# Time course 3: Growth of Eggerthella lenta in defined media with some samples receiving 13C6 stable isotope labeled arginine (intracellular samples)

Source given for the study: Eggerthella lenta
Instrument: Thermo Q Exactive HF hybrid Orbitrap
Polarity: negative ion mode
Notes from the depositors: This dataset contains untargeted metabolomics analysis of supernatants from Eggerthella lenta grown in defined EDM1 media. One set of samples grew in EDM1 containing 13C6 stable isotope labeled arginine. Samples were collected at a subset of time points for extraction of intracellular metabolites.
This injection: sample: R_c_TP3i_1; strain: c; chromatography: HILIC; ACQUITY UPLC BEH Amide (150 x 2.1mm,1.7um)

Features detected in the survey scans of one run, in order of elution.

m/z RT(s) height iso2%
388.8419 113 3.2e4 -
185.0820 113 2.9e4 -
138.8602 113 2.6e4 -
258.1713 113 2.0e4 -
354.0318 113 1.8e4 -
337.8617 113 1.8e4 -
167.9795 113 1.6e4 -
321.9039 113 1.5e4 -
241.8277 113 1.5e4 -
342.8535 113 1.5e4 -
195.8946 113 1.5e4 -
101.9519 113 1.4e4 -
330.8075 113 1.2e4 -
215.8686 114 5.9e4 -
210.9919 114 1.5e4 -
493.8201 114 1.4e4 -
186.0772 114 1.3e4 -
343.8203 114 1.3e4 -
156.0302 114 1.2e4 -
385.8332 114 1.1e4 -
220.8731 115 1.2e4 -
113.0244 116 2.6e4 -
169.0176 116 1.6e4 -
211.0283 116 7.7e4 -
185.8658 116 7.3e4 -
185.0279 116 6.0e4 -
98.9491 116 5.9e4 -
112.9881 116 3.0e4 -
190.9387 116 2.2e4 -
160.8420 117 1.5e5 -
91.0198 117 5.3e4 -
217.1081 117 3.6e4 -
335.8914 117 3.0e4 -
390.0683 117 2.1e4 -
193.9323 117 1.1e4 -
164.8361 118 4.8e4 -
267.8482 118 4.2e4 -
315.8335 118 4.1e4 -
221.9029 118 2.8e4 -
100.9461 118 2.2e4 -
